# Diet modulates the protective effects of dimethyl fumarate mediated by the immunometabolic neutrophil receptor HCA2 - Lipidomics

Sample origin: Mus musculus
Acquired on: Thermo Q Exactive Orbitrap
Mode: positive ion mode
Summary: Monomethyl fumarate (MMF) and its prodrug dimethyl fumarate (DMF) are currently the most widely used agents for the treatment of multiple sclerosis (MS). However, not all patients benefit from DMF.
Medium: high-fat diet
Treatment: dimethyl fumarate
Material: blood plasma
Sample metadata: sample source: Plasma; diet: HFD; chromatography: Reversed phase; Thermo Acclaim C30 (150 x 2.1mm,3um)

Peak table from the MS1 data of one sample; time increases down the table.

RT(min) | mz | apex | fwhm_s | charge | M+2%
5.69 | 937.618 | 2.5e5 | 38 | - | -
5.69 | 844.057 | 2.2e5 | 60 | - | -
5.69 | 882.083 | 1.9e5 | 39 | - | -
5.72 | 651.385 | 1.0e6 | 7 | 1 | -
5.72 | 624.448 | 8.8e5 | 9 | 1 | -
5.72 | 774.566 | 8.6e5 | 24 | 1 | -
5.72 | 937.115 | 6.1e5 | 36 | - | -
5.72 | 441.298 | 6.1e5 | 26 | 1 | -
5.72 | 925.856 | 5.2e5 | 40 | 2 | -
5.72 | 914.850 | 4.6e5 | 39 | 2 | -
5.72 | 903.845 | 3.6e5 | 43 | 2 | -
5.72 | 629.403 | 2.9e5 | 9 | - | -
5.72 | 888.334 | 2.3e5 | 47 | 2 | -
5.72 | 1170.095 | 2.3e5 | 26 | - | -
5.72 | 899.340 | 1.9e5 | 51 | 2 | -
5.72 | 910.347 | 1.9e5 | 47 | - | -
5.75 | 647.513 | 2.2e6 | 14 | 1 | 9
5.78 | 669.495 | 2.1e6 | 10 | 1 | -
5.78 | 796.550 | 7.2e5 | 16 | 1 | -
5.78 | 780.554 | 5.2e5 | 14 | 1 | -
5.78 | 755.562 | 5.2e5 | 10 | 1 | -
5.78 | 782.497 | 4.8e5 | 10 | 1 | -
5.78 | 816.576 | 4.4e5 | 32 | 1 | -
5.78 | 312.326 | 4.3e5 | 10 | - | -
5.78 | 760.517 | 4.0e5 | 10 | - | -
5.78 | 972.306 | 3.3e5 | 26 | - | -
5.78 | 892.080 | 3.2e5 | 44 | 2 | -
5.78 | 877.578 | 3.0e5 | 52 | 2 | -
5.78 | 942.956 | 2.9e5 | 31 | - | -
5.78 | 818.591 | 2.3e5 | 26 | - | -
5.78 | 1184.772 | 2.3e5 | 33 | - | -
5.78 | 1184.437 | 2.2e5 | 37 | - | -
5.78 | 892.332 | 2.2e5 | 50 | 2 | -
5.78 | 1140.411 | 2.1e5 | 38 | - | -
5.78 | 789.612 | 2.1e5 | 10 | - | -
5.78 | 957.296 | 2.0e5 | 29 | - | -
5.78 | 870.068 | 1.9e5 | 44 | 2 | -
5.83 | 338.342 | 9.6e6 | 9 | 1 | -
5.83 | 360.324 | 3.4e6 | 9 | 1 | -
5.83 | 628.432 | 2.5e6 | 13 | 1 | -
5.83 | 651.402 | 2.3e6 | 8 | 1 | 32
5.83 | 597.450 | 9.2e5 | 10 | - | -
5.83 | 1128.737 | 7.9e5 | 8 | - | -
5.83 | 820.548 | 7.5e5 | 11 | 1 | -
5.83 | 321.315 | 6.2e5 | 9 | - | -
5.83 | 772.550 | 5.7e5 | 25 | 1 | -
5.83 | 800.580 | 4.9e5 | 35 | - | -
5.83 | 844.558 | 4.9e5 | 44 | - | -
5.83 | 546.354 | 4.6e5 | 12 | - | -
5.83 | 844.308 | 4.2e5 | 47 | - | -
5.83 | 599.465 | 4.0e5 | 9 | - | -
5.83 | 517.345 | 3.4e5 | 8 | - | -
5.83 | 866.321 | 3.3e5 | 51 | 1 | -
5.83 | 838.561 | 2.9e5 | 15 | - | -
5.83 | 823.570 | 2.8e5 | 37 | - | -
5.83 | 877.327 | 2.7e5 | 53 | 2 | -
5.83 | 794.534 | 2.7e5 | 12 | - | -
5.83 | 846.563 | 2.6e5 | 9 | - | -
5.83 | 1130.743 | 2.5e5 | 8 | - | -
5.83 | 569.357 | 2.3e5 | 9 | - | -
5.83 | 806.570 | 2.2e5 | 19 | 1 | -
5.83 | 921.602 | 2.2e5 | 20 | - | -
5.83 | 986.647 | 2.1e5 | 35 | - | -
5.83 | 1154.751 | 2.0e5 | 36 | 3 | -
5.83 | 309.279 | 1.9e5 | 88 | - | -
5.83 | 870.319 | 1.9e5 | 52 | 2 | -
5.88 | 675.677 | 9.4e6 | 9 | 1 | 11
5.88 | 606.450 | 5.2e6 | 13 | 1 | 7
5.88 | 673.529 | 2.1e6 | 13 | 1 | 8
5.88 | 695.511 | 1.5e6 | 9 | 1 | -
5.88 | 888.586 | 2.6e5 | 51 | 2 | -
5.88 | 1344.765 | 2.3e5 | 9 | - | -
5.91 | 833.804 | 2.5e5 | 52 | 2 | -
5.91 | 1140.075 | 2.0e5 | 47 | 1 | -
5.94 | 602.416 | 2.7e6 | 14 | 1 | 6
5.94 | 665.497 | 6.6e5 | 12 | 1 | -
5.94 | 990.669 | 4.8e5 | 8 | 1 | -
5.94 | 811.288 | 4.4e5 | 49 | 1 | -
5.94 | 833.552 | 4.3e5 | 45 | 1 | -
5.94 | 855.566 | 4.2e5 | 48 | 1 | -
5.94 | 855.314 | 3.8e5 | 52 | 2 | -
5.94 | 866.572 | 3.2e5 | 50 | - | -
5.94 | 822.543 | 2.8e5 | 36 | 2 | -
5.94 | 995.622 | 2.7e5 | 6 | - | -
5.94 | 543.343 | 2.5e5 | 9 | - | -
5.94 | 913.598 | 2.5e5 | 60 | - | -
5.94 | 1076.041 | 2.4e5 | 32 | - | -
5.94 | 845.063 | 2.2e5 | 33 | - | -
5.94 | 562.424 | 2.1e5 | 9 | - | -
5.94 | 1140.746 | 2.0e5 | 39 | - | -
5.94 | 1060.696 | 2.0e5 | 53 | - | -
5.98 | 789.024 | 2.5e5 | 56 | 2 | -
5.98 | 866.824 | 2.1e5 | 53 | - | -
6.01 | 833.301 | 4.2e5 | 45 | 1 | -
6.01 | 822.295 | 4.0e5 | 48 | 2 | -
6.01 | 811.037 | 3.2e5 | 56 | - | -
6.01 | 1047.025 | 2.7e5 | 32 | - | -
6.01 | 844.811 | 2.6e5 | 51 | 2 | -
6.03 | 822.043 | 2.8e5 | 53 | - | -
6.03 | 800.030 | 2.5e5 | 57 | - | -
6.03 | 1061.700 | 2.4e5 | 28 | - | -
6.03 | 834.057 | 2.1e5 | 47 | - | -
6.03 | 823.302 | 2.1e5 | 26 | 2 | -
6.06 | 778.268 | 3.3e5 | 48 | - | -
6.06 | 1370.782 | 2.2e5 | 12 | 1 | 36
6.08 | 632.466 | 5.3e5 | 13 | 1 | -
6.08 | 811.539 | 4.5e5 | 49 | 2 | -
6.08 | 800.532 | 4.1e5 | 48 | 2 | -
6.08 | 767.011 | 1.9e5 | 63 | 2 | -
6.10 | 1001.995 | 4.9e5 | 39 | 3 | -
6.10 | 1031.345 | 3.4e5 | 44 | 3 | -
6.10 | 1061.366 | 2.9e5 | 35 | 1 | -
6.10 | 778.017 | 2.3e5 | 56 | 2 | -
6.13 | 800.282 | 3.8e5 | 45 | 2 | -
6.13 | 1061.031 | 3.2e5 | 30 | 1 | 26
6.13 | 811.791 | 2.6e5 | 44 | 1 | -
6.13 | 1046.020 | 2.6e5 | 45 | 3 | -
6.13 | 1047.361 | 2.5e5 | 22 | 3 | -
6.13 | 778.770 | 2.3e5 | 37 | 2 | -
6.13 | 575.468 | 2.0e5 | 8 | 1 | -
6.15 | 780.555 | 8.5e5 | 12 | 1 | -
6.15 | 1016.670 | 4.5e5 | 31 | 3 | -
6.15 | 789.275 | 3.7e5 | 49 | 2 | -
6.15 | 475.298 | 3.1e5 | 9 | 1 | -
6.15 | 767.262 | 2.9e5 | 31 | 1 | -
6.20 | 987.319 | 5.0e5 | 55 | 3 | -
6.22 | 702.509 | 1.1e6 | 13 | 1 | 10
6.25 | 1003.336 | 3.8e5 | 31 | 3 | -
6.25 | 756.255 | 2.4e5 | 38 | 1 | -
6.28 | 661.529 | 7.7e5 | 11 | 1 | 10
6.28 | 972.644 | 5.2e5 | 59 | 3 | -
6.28 | 958.973 | 4.1e5 | 37 | - | -
6.28 | 988.661 | 3.8e5 | 28 | 3 | -
6.28 | 683.511 | 2.3e5 | 11 | 1 | -
6.28 | 806.573 | 2.2e5 | 20 | - | -
6.30 | 774.566 | 7.7e5 | 23 | 1 | -
6.30 | 796.551 | 3.8e5 | 17 | - | -
6.30 | 699.545 | 2.2e5 | 28 | 1 | -
6.30 | 606.477 | 2.0e5 | 10 | 1 | -
6.33 | 944.298 | 3.5e5 | 37 | 3 | -
6.35 | 943.294 | 5.2e5 | 48 | 3 | -
6.35 | 752.525 | 4.3e5 | 24 | 1 | -
6.35 | 594.450 | 3.8e5 | 14 | - | -
6.38 | 725.561 | 6.1e5 | 11 | 1 | 12
6.38 | 957.969 | 5.3e5 | 47 | 3 | -
6.38 | 428.389 | 4.8e5 | 9 | 1 | -
6.38 | 914.612 | 4.4e5 | 36 | - | -
6.38 | 974.322 | 3.4e5 | 26 | 1 | -
6.38 | 913.943 | 3.3e5 | 57 | - | -
6.38 | 446.400 | 3.2e5 | 9 | 1 | -
6.38 | 974.658 | 2.5e5 | 24 | - | -
6.41 | 686.184 | 5.3e5 | 9 | 1 | 46
6.41 | 928.618 | 4.4e5 | 50 | 3 | -
6.41 | 850.254 | 2.2e5 | 8 | 1 | 64
6.41 | 852.556 | 2.0e5 | 11 | 1 | -
6.43 | 1358.783 | 4.8e5 | 9 | 1 | 32
6.43 | 959.310 | 3.7e5 | 32 | 3 | -
6.43 | 1138.759 | 3.1e5 | 9 | 1 | 35
6.43 | 1159.687 | 2.9e5 | 9 | 1 | 32
6.43 | 929.959 | 2.5e5 | 30 | 3 | -
6.43 | 1143.713 | 2.1e5 | 9 | 1 | 32
6.46 | 929.623 | 3.1e5 | 42 | 1 | -
6.46 | 1380.765 | 2.5e5 | 9 | 1 | 35
6.48 | 691.540 | 9.4e5 | 12 | 1 | 9
6.48 | 944.972 | 2.8e5 | 26 | 1 | -
6.48 | 914.947 | 2.7e5 | 44 | 1 | -
6.48 | 713.522 | 2.4e5 | 12 | 1 | -
6.48 | 945.307 | 1.9e5 | 26 | - | -
6.50 | 914.277 | 5.1e5 | 44 | 1 | -
6.50 | 626.217 | 2.9e5 | 10 | 1 | 38
6.50 | 856.515 | 2.0e5 | 9 | 1 | 22
6.53 | 576.467 | 7.2e5 | 9 | 1 | -
6.53 | 620.431 | 4.2e5 | 10 | 1 | -
6.53 | 687.545 | 3.2e5 | 18 | 1 | -
6.53 | 598.449 | 2.7e5 | 10 | 1 | -
6.58 | 884.926 | 3.3e5 | 40 | 3 | -
6.61 | 592.471 | 9.0e5 | 15 | 1 | 8
6.61 | 899.267 | 3.0e5 | 39 | 3 | -
6.66 | 594.450 | 2.4e6 | 13 | 1 | 7
6.66 | 828.555 | 1.9e6 | 12 | 1 | -
6.66 | 739.538 | 7.1e5 | 10 | 1 | 11
6.66 | 616.432 | 4.5e5 | 11 | 1 | 8
6.66 | 567.439 | 2.5e5 | 13 | 1 | -
6.66 | 850.538 | 2.3e5 | 15 | 1 | -
6.68 | 717.556 | 2.7e6 | 10 | 1 | 11
6.68 | 447.345 | 3.1e5 | 28 | 1 | -
6.70 | 802.540 | 1.2e6 | 15 | 1 | -
6.70 | 620.493 | 2.5e5 | 9 | - | -
6.73 | 884.591 | 2.2e5 | 56 | 1 | -
6.75 | 566.455 | 1.4e6 | 14 | 1 | 7
6.75 | 1261.764 | 3.5e5 | 11 | 1 | 28
6.75 | 1283.747 | 2.1e5 | 11 | 1 | 27
6.75 | 588.437 | 2.0e5 | 15 | 1 | -
6.78 | 728.523 | 1.3e6 | 16 | 1 | 12
6.78 | 878.571 | 8.7e5 | 12 | 1 | 17
6.78 | 469.329 | 6.1e5 | 11 | 1 | -
6.83 | 832.513 | 5.4e5 | 12 | 1 | 17
6.90 | 802.594 | 5.4e5 | 25 | - | -
6.90 | 817.642 | 4.8e5 | 12 | 1 | 17
6.90 | 806.886 | 2.9e5 | 16 | - | -
6.90 | 905.515 | 2.5e5 | 10 | 1 | -
6.93 | 697.525 | 7.7e6 | 14 | 1 | 9
6.93 | 772.549 | 4.3e6 | 13 | 1 | -
6.93 | 794.531 | 8.4e5 | 14 | 1 | -
6.93 | 512.467 | 7.8e5 | 14 | 1 | -
6.93 | 469.365 | 7.6e5 | 12 | 1 | -
6.93 | 623.503 | 6.8e5 | 12 | 1 | 12
6.93 | 900.559 | 4.1e5 | 10 | 1 | 21
6.93 | 782.504 | 2.9e5 | 10 | 1 | -
6.93 | 791.876 | 2.7e5 | 18 | - | -
6.93 | 915.741 | 2.4e5 | 8 | 1 | -
6.93 | 901.489 | 2.0e5 | 10 | - | -
6.96 | 765.513 | 8.3e5 | 12 | 1 | 10
6.96 | 638.451 | 3.0e5 | 14 | 1 | -
6.96 | 713.498 | 2.0e5 | 12 | 1 | -
7.00 | 822.563 | 5.5e5 | 27 | 1 | -
7.00 | 1540.830 | 2.6e5 | 11 | 1 | 41
7.00 | 1535.878 | 2.6e5 | 13 | 1 | -
7.00 | 1496.822 | 2.5e5 | 10 | 1 | -
7.00 | 1491.867 | 2.0e5 | 7 | 1 | -
7.02 | 800.519 | 2.2e6 | 16 | 1 | -
7.02 | 868.507 | 3.7e5 | 13 | 1 | -
7.02 | 792.210 | 3.6e5 | 15 | - | -
7.02 | 777.200 | 3.4e5 | 18 | 1 | -
7.02 | 1474.840 | 3.2e5 | 10 | 1 | -
7.02 | 1518.854 | 2.0e5 | 15 | 1 | -
7.05 | 1210.811 | 1.2e6 | 13 | 1 | 41
7.05 | 1215.766 | 9.2e5 | 11 | 1 | 33
7.05 | 1231.741 | 5.9e5 | 8 | 1 | -
7.05 | 521.380 | 5.7e5 | 9 | 1 | -
7.05 | 1226.806 | 2.6e5 | 9 | 1 | -
7.05 | 1552.729 | 2.5e5 | 9 | - | -
7.08 | 1394.774 | 7.6e6 | 9 | 1 | 34
7.08 | 1389.820 | 6.0e6 | 9 | 1 | 32
7.08 | 608.464 | 3.1e6 | 16 | 1 | -
7.08 | 678.506 | 2.7e6 | 14 | 1 | 10
7.08 | 599.502 | 1.9e6 | 9 | 1 | 10
7.08 | 1416.756 | 1.6e6 | 11 | 1 | 45
7.08 | 630.446 | 9.4e5 | 14 | - | -
7.08 | 719.873 | 8.5e5 | 9 | 2 | -
7.08 | 1484.743 | 5.8e5 | 11 | 1 | 35
7.08 | 881.513 | 5.8e5 | 14 | 1 | -
7.08 | 903.495 | 4.3e5 | 9 | - | -
7.08 | 1417.258 | 4.0e5 | 8 | - | -
7.08 | 748.548 | 3.5e5 | 20 | - | -
7.08 | 1405.765 | 3.3e5 | 8 | - | -
7.08 | 516.425 | 2.5e5 | 9 | - | -
7.08 | 1501.729 | 2.5e5 | 14 | - | -
7.08 | 1479.745 | 2.2e5 | 9 | - | -
7.08 | 1012.524 | 2.2e5 | 8 | - | -
7.08 | 936.146 | 2.1e5 | 14 | 2 | -
7.11 | 705.552 | 5.9e6 | 11 | 1 | 10
7.11 | 944.537 | 1.0e6 | 12 | 1 | 24
7.11 | 892.524 | 5.7e5 | 12 | 1 | -
7.11 | 1354.781 | 5.7e5 | 12 | 1 | 69
7.11 | 700.488 | 5.5e5 | 14 | - | -
7.11 | 1070.650 | 5.5e5 | 9 | 2 | -
7.11 | 842.508 | 4.8e5 | 14 | 1 | -
7.11 | 777.870 | 3.5e5 | 15 | 3 | -
7.11 | 801.579 | 3.4e5 | 13 | - | -
7.11 | 913.621 | 2.7e5 | 14 | - | -
7.11 | 961.527 | 2.6e5 | 14 | - | -
7.11 | 784.585 | 2.3e5 | 44 | 1 | -
7.11 | 957.659 | 2.1e5 | 21 | 2 | -
7.15 | 826.534 | 1.0e7 | 17 | 1 | 19
7.15 | 798.563 | 2.7e6 | 16 | 1 | -
7.15 | 739.513 | 1.7e6 | 11 | 1 | 15
7.15 | 727.534 | 1.6e6 | 11 | - | -
7.15 | 894.521 | 1.4e6 | 18 | 1 | -
7.15 | 701.494 | 1.2e6 | 11 | 1 | -
7.15 | 808.516 | 9.1e5 | 13 | 1 | -
7.15 | 1577.102 | 7.2e5 | 9 | 1 | -
7.15 | 1527.083 | 6.9e5 | 11 | 1 | 73
7.15 | 494.564 | 6.9e5 | 11 | - | -
7.15 | 701.506 | 5.9e5 | 12 | - | -
7.15 | 820.544 | 5.3e5 | 18 | 1 | -
7.15 | 724.041 | 4.0e5 | 7 | - | -
7.15 | 762.527 | 3.7e5 | 14 | 3 | -
7.15 | 701.640 | 3.5e5 | 11 | - | -
7.15 | 723.606 | 3.2e5 | 9 | - | -
7.15 | 808.559 | 3.2e5 | 9 | - | -
7.15 | 846.561 | 2.4e5 | 22 | - | -
7.15 | 850.534 | 2.1e5 | 15 | 1 | -
7.18 | 791.527 | 3.4e6 | 13 | 1 | -
7.18 | 874.555 | 2.0e6 | 13 | 1 | -
7.18 | 1424.090 | 1.6e6 | 9 | 1 | 59
7.18 | 664.466 | 1.3e6 | 11 | 1 | -
7.18 | 896.534 | 8.7e5 | 13 | 1 | -
7.18 | 683.547 | 7.7e5 | 13 | 1 | -
7.18 | 1503.083 | 7.5e5 | 9 | 1 | 73
7.18 | 859.515 | 7.1e5 | 15 | 1 | -
7.18 | 1402.108 | 5.6e5 | 9 | 1 | -
7.18 | 781.496 | 4.0e5 | 13 | - | -
7.18 | 995.491 | 3.9e5 | 15 | 1 | -
7.18 | 743.569 | 2.5e5 | 19 | - | -
7.18 | 1282.003 | 2.5e5 | 9 | 1 | -
7.18 | 941.518 | 2.4e5 | 9 | - | -
7.18 | 849.580 | 2.3e5 | 17 | - | -
7.18 | 863.601 | 1.9e5 | 13 | - | -
7.23 | 704.521 | 3.5e6 | 19 | 1 | 12
7.23 | 634.479 | 1.2e6 | 14 | 1 | -
7.23 | 726.503 | 9.2e5 | 19 | - | -
7.23 | 1169.713 | 9.2e5 | 13 | 1 | 26
7.23 | 927.501 | 5.5e5 | 15 | 1 | -
7.23 | 1191.695 | 5.0e5 | 9 | 1 | -
7.23 | 733.173 | 4.3e5 | 17 | 3 | -
7.23 | 747.849 | 3.9e5 | 17 | 3 | -
7.23 | 1477.068 | 3.9e5 | 11 | - | -
7.23 | 758.570 | 3.8e5 | 48 | - | -
7.23 | 1479.080 | 3.1e5 | 13 | - | -
7.23 | 647.502 | 2.9e5 | 14 | - | -
7.23 | 656.461 | 2.5e5 | 11 | - | -
7.23 | 914.133 | 2.4e5 | 9 | - | -
7.23 | 1068.542 | 2.2e5 | 14 | 1 | -
7.23 | 1063.478 | 2.1e5 | 22 | - | -
7.23 | 741.549 | 1.9e5 | 9 | - | -
7.26 | 776.519 | 9.5e6 | 14 | 1 | -
7.26 | 553.388 | 4.0e6 | 9 | 1 | -
7.26 | 531.407 | 1.6e6 | 9 | 1 | -
7.26 | 1430.834 | 1.1e6 | 11 | 1 | -
7.26 | 1153.717 | 8.3e5 | 8 | 1 | -
7.26 | 1452.815 | 6.8e5 | 11 | 1 | -
7.26 | 1105.694 | 5.9e5 | 10 | 1 | -
7.26 | 1083.712 | 4.8e5 | 14 | 1 | -
7.26 | 792.492 | 3.7e5 | 10 | - | -
7.26 | 1175.701 | 3.7e5 | 8 | - | -
7.26 | 597.486 | 3.1e5 | 11 | - | -
7.26 | 1091.245 | 2.8e5 | 11 | - | -
7.26 | 843.656 | 2.3e5 | 15 | 1 | -
7.26 | 937.110 | 2.1e5 | 17 | - | -
7.30 | 844.505 | 1.4e6 | 14 | 1 | -
7.30 | 728.520 | 8.7e5 | 17 | - | -
7.30 | 1243.748 | 3.3e5 | 9 | 1 | -
7.30 | 694.527 | 2.8e5 | 22 | - | -
7.30 | 750.503 | 1.9e5 | 20 | - | -
7.34 | 796.583 | 5.2e5 | 12 | 1 | -
7.34 | 829.678 | 4.9e5 | 23 | - | -
7.34 | 850.592 | 3.5e5 | 22 | - | -
7.34 | 861.494 | 3.4e5 | 22 | - | -
7.34 | 814.534 | 2.4e5 | 18 | - | -
7.36 | 790.532 | 4.7e5 | 12 | - | -
7.36 | 770.562 | 3.0e5 | 27 | - | -
7.36 | 1068.731 | 2.8e5 | 14 | 2 | -
7.36 | 858.525 | 2.5e5 | 12 | - | -
7.39 | 937.526 | 1.6e6 | 13 | 1 | -
7.39 | 762.505 | 6.0e5 | 15 | 1 | -
7.39 | 911.512 | 5.9e5 | 10 | - | -
7.39 | 812.520 | 5.8e5 | 9 | - | -
7.39 | 1553.099 | 4.9e5 | 15 | 1 | -
7.39 | 1606.078 | 4.7e5 | 19 | 1 | -
7.39 | 801.646 | 3.4e5 | 17 | - | -
7.39 | 914.596 | 2.9e5 | 8 | - | -
7.39 | 719.167 | 2.8e5 | 11 | - | -
7.39 | 1226.799 | 2.8e5 | 15 | - | -
7.39 | 912.501 | 2.6e5 | 24 | 1 | -
7.39 | 851.660 | 2.0e5 | 9 | - | -
7.42 | 774.563 | 8.2e6 | 15 | 1 | 14
7.42 | 920.537 | 7.0e6 | 13 | 1 | 16
7.42 | 630.445 | 4.4e6 | 13 | 1 | 8
7.42 | 1632.093 | 3.3e6 | 11 | 1 | -
7.42 | 868.522 | 2.4e6 | 13 | 1 | -
7.42 | 1660.129 | 2.4e6 | 11 | 1 | 57
7.42 | 796.545 | 2.2e6 | 13 | 1 | -
7.42 | 1682.109 | 2.1e6 | 11 | 1 | 62
7.42 | 988.523 | 1.2e6 | 13 | 1 | -
7.42 | 910.507 | 6.3e5 | 13 | - | -
7.42 | 828.045 | 6.2e5 | 11 | - | -
7.42 | 853.049 | 5.0e5 | 11 | - | -
7.42 | 1411.001 | 4.7e5 | 11 | - | -
7.42 | 1124.497 | 4.5e5 | 13 | - | -
7.42 | 1701.084 | 4.4e5 | 8 | - | -
7.42 | 703.823 | 4.4e5 | 14 | 3 | -
7.42 | 1438.024 | 4.2e5 | 10 | - | -
7.42 | 1006.496 | 3.9e5 | 15 | - | -
7.42 | 888.620 | 3.8e5 | 8 | - | -
7.42 | 1557.066 | 3.8e5 | 17 | - | -
7.42 | 803.661 | 3.6e5 | 16 | - | -
7.42 | 590.479 | 3.6e5 | 8 | - | -
7.42 | 936.610 | 2.7e5 | 19 | - | -
7.42 | 935.555 | 2.7e5 | 11 | - | -
7.42 | 924.266 | 2.5e5 | 8 | - | -
7.42 | 590.454 | 2.3e5 | 11 | - | -
7.42 | 571.372 | 2.0e5 | 13 | - | -
7.46 | 870.521 | 5.3e6 | 17 | 1 | 14
7.46 | 1611.115 | 3.6e6 | 11 | - | -
7.46 | 1582.078 | 3.3e6 | 14 | 1 | -
7.46 | 830.649 | 2.0e6 | 15 | 1 | -
7.46 | 818.508 | 1.8e6 | 15 | 1 | -
7.46 | 830.634 | 1.4e6 | 13 | 1 | -
7.46 | 887.512 | 1.1e6 | 15 | 1 | -
7.46 | 1242.826 | 9.0e5 | 10 | 2 | -
7.46 | 889.618 | 7.4e5 | 13 | 1 | 29
7.46 | 777.590 | 7.3e5 | 14 | 1 | -
7.46 | 1192.810 | 7.2e5 | 10 | - | -
7.46 | 1056.511 | 6.6e5 | 13 | 1 | -
7.46 | 1217.313 | 6.6e5 | 11 | - | -
7.46 | 718.833 | 5.1e5 | 19 | - | -
7.46 | 1046.719 | 4.9e5 | 13 | 2 | -
7.46 | 743.460 | 3.8e5 | 15 | - | -
7.46 | 765.523 | 3.7e5 | 12 | - | -
